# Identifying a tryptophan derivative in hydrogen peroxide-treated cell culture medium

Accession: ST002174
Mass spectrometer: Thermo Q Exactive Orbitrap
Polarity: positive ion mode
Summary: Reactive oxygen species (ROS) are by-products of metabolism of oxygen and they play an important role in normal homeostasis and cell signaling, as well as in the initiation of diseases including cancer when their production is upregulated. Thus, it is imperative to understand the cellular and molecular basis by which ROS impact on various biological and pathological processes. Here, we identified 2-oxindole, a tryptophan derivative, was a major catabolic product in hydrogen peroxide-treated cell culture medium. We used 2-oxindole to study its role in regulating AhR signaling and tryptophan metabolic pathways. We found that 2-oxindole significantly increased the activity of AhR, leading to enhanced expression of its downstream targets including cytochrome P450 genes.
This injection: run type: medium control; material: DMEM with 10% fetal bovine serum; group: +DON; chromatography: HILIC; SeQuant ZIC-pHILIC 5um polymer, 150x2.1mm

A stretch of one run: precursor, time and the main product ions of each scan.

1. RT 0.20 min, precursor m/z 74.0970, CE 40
56.0502 = 1
57.0707 = 2
74.0970 = 100

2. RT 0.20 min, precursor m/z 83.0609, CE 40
53.1865 = 68
59.4744 = 59
83.0609 = 100

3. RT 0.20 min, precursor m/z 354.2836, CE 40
56.5946 = 28
71.4628 = 32
72.1637 = 27
78.2694 = 28
103.0760 = 37
219.6037 = 100
225.5279 = 30
226.1904 = 34
279.2610 = 35

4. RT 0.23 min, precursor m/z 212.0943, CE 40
64.9121 = 11
64.9629 = 12
91.9074 = 11
133.8433 = 13
212.0946 = 100

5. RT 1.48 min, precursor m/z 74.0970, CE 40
56.0503 = 2
56.3453 = 1
58.0655 = 2
74.0970 = 100

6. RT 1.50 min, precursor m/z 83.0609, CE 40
58.0729 = 96
61.0139 = 93
63.0435 = 84
72.0105 = 96
74.8727 = 89
77.9146 = 100
80.0499 = 95
83.0608 = 98

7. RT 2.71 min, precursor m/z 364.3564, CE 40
55.0549 = 27
66.9781 = 26
186.9382 = 28
356.2653 = 27
364.3575 = 100

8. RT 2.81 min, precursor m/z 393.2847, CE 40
57.0705 = 18
143.8163 = 5
226.1949 = 5
238.8241 = 6
300.6894 = 5
376.2587 = 100

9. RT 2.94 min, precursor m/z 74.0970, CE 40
53.9251 = 2
55.2256 = 2
56.5488 = 2
62.6364 = 2
62.6599 = 2
74.0970 = 100

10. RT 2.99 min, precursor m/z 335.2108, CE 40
74.7286 = 20
142.8596 = 20
143.4772 = 25
217.5859 = 51
217.6123 = 100
279.2594 = 26
303.5075 = 28
335.2111 = 31

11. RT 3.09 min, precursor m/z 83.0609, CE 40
52.4235 = 89
53.8275 = 68
61.2950 = 81
69.8145 = 100

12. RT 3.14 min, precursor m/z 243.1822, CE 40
55.0550 = 8
69.0704 = 7
180.1740 = 10
226.1805 = 100

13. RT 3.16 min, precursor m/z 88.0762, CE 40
51.6644 = 14
55.6356 = 13
69.8162 = 16
70.0660 = 53
74.3664 = 13
76.1191 = 14
85.3681 = 15
88.0762 = 100

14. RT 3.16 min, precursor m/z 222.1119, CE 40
79.0547 = 28
88.0763 = 77
135.0439 = 70
219.1858 = 43
222.1116 = 100

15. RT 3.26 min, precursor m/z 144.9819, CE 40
52.0158 = 48
62.9298 = 69
86.0604 = 64
88.0224 = 81
93.9459 = 44
96.0877 = 47
121.9663 = 100
133.8473 = 49

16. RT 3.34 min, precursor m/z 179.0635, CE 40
59.0498 = 27
64.9632 = 15
97.0399 = 23
120.9908 = 16
179.0636 = 100

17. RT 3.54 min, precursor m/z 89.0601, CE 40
51.2928 = 100
56.5528 = 93
56.7990 = 77
66.2157 = 81
74.3496 = 76
76.6533 = 72

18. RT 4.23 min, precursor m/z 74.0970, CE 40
66.5960 = 2
74.0970 = 100

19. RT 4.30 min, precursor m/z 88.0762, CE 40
51.6847 = 2
62.3142 = 2
63.6562 = 2
72.0450 = 100

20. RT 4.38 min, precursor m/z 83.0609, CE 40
50.9004 = 67
52.9289 = 81
54.0325 = 73
58.0200 = 69
60.0760 = 85
61.0393 = 77
65.0427 = 78
65.9771 = 82
68.0583 = 81
68.9681 = 69
70.0432 = 73
74.0303 = 100
75.9255 = 88

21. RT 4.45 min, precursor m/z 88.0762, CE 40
51.2295 = 2
51.2771 = 3
70.0658 = 38
80.6375 = 2
88.0762 = 100

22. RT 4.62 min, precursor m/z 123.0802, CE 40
50.6494 = 7
59.1283 = 7
62.6582 = 10
68.6190 = 6
68.7069 = 8
77.8622 = 7
80.0500 = 100
96.0447 = 26
100.5313 = 10

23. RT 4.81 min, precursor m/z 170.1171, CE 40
50.0496 = 77
56.5487 = 79
58.8876 = 91
69.8138 = 100
92.2153 = 77

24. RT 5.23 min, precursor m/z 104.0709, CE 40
52.2242 = 89
62.8002 = 91
66.0672 = 100
66.6008 = 90
72.9272 = 83
86.0607 = 89

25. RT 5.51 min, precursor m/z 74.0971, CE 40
51.2923 = 2
56.5506 = 2
63.8414 = 2
74.0971 = 100

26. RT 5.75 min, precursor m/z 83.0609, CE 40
62.6592 = 100
75.9600 = 81
78.9878 = 82

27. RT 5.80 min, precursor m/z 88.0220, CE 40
58.9958 = 49
61.0113 = 11
70.0658 = 9
88.0221 = 100

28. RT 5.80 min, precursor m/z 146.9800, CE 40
64.9280 = 87
81.0831 = 35
107.2125 = 34
123.9644 = 100
136.7901 = 38

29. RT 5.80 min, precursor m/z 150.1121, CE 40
88.3609 = 42
112.8443 = 55
115.4084 = 51
150.1123 = 100

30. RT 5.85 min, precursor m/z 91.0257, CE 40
61.0025 = 45
62.0148 = 17
72.9124 = 8
91.0259 = 100

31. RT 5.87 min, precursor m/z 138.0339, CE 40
61.0023 = 14
62.0146 = 3
90.0004 = 5
91.0258 = 100
108.0104 = 2
138.0339 = 20

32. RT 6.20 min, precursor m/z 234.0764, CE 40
112.0732 = 23
133.8423 = 17
144.9926 = 52
157.0757 = 19
180.1671 = 17
218.7773 = 100
234.0758 = 84

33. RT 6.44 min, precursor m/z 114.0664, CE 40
53.3268 = 18
87.7232 = 22
90.3808 = 16
96.8931 = 19
106.2689 = 20
114.0666 = 100

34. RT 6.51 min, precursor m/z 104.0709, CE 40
53.0583 = 62
66.3946 = 69
78.7067 = 62
88.3595 = 100

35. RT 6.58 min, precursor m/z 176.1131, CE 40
80.0649 = 4
85.0748 = 4
111.0814 = 15
129.1048 = 100
140.0789 = 5
159.0440 = 4
171.0367 = 3
176.1130 = 4

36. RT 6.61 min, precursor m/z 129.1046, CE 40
57.0529 = 5
64.0186 = 2
98.0782 = 7
100.0938 = 6
101.0698 = 6
111.0814 = 40
129.1048 = 100

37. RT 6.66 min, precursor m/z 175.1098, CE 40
67.3663 = 26
69.7103 = 28
112.6696 = 33
128.1012 = 100

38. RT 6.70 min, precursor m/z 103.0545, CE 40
53.0393 = 19
69.8141 = 8
76.4223 = 9
78.2693 = 7
95.0497 = 32
103.0546 = 100

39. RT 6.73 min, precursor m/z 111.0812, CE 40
54.9334 = 5
57.0529 = 20
101.0699 = 25
111.0815 = 100

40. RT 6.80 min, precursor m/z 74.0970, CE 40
51.3086 = 2
53.5611 = 2
60.2407 = 2
60.8989 = 2
74.0970 = 100

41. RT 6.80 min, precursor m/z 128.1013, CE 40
97.0746 = 7
99.0904 = 6
100.0946 = 5
110.0780 = 42
128.1010 = 100

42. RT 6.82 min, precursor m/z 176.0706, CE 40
100.0938 = 3
111.0813 = 16
129.1047 = 100
140.0794 = 3

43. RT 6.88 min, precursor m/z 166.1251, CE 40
52.9031 = 8
103.0550 = 18
120.0809 = 100
135.1109 = 8

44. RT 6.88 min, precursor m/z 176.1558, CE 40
98.0781 = 2
100.0937 = 2
111.0815 = 16
129.1047 = 100
140.0791 = 3
158.0908 = 2

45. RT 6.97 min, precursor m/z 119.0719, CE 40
55.0618 = 8
69.8162 = 9
72.0635 = 100
74.2101 = 7
85.4221 = 7
103.7187 = 9
119.0721 = 24

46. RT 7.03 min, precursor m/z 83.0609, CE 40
51.2926 = 100
53.4017 = 96
57.4851 = 92
83.0615 = 99

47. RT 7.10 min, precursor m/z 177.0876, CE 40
88.3566 = 56
96.4180 = 41
102.0715 = 51
132.0941 = 100
133.5929 = 42
157.0825 = 55
174.5112 = 49

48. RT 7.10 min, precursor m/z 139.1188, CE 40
51.8767 = 73
55.4334 = 66
62.3384 = 84
69.8126 = 66
92.1110 = 100
92.4123 = 91
100.5315 = 70
115.4043 = 80
116.9513 = 74
125.4317 = 72

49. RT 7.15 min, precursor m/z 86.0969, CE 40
55.8481 = 74
67.2667 = 84
77.7693 = 76
86.0970 = 100

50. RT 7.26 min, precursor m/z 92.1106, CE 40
50.1046 = 10
55.3738 = 11
56.0129 = 38
62.6583 = 11
80.7298 = 10
84.3370 = 10
89.0008 = 10
92.1108 = 100

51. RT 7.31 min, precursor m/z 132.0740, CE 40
86.0970 = 100

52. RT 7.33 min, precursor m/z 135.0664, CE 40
59.0603 = 8
67.7008 = 5
69.8151 = 6
72.4908 = 6
88.0584 = 100
135.0661 = 12

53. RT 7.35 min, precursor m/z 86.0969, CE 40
79.4495 = 93
83.8700 = 100

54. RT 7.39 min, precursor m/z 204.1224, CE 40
52.0338 = 29
85.0288 = 100
179.0532 = 23
204.1219 = 78

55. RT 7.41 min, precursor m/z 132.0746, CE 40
86.0970 = 100

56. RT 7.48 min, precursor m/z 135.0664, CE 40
90.1039 = 72
94.0404 = 62
96.9058 = 48
105.9845 = 45
110.0351 = 100
119.0354 = 99

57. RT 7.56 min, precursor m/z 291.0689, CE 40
50.7227 = 11
51.4744 = 12
55.7672 = 11
56.5474 = 11
97.5918 = 11
100.1548 = 12
119.7364 = 12
152.2838 = 12
159.0276 = 100
186.5491 = 13
186.9311 = 13
204.4352 = 13
217.5053 = 88
291.0694 = 36

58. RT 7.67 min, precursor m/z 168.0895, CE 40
79.8445 = 31
89.0554 = 100
91.9355 = 32
121.0811 = 52

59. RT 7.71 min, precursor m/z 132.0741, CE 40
69.0705 = 15
86.0970 = 100

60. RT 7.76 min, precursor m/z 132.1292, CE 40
69.0706 = 18
86.0970 = 100
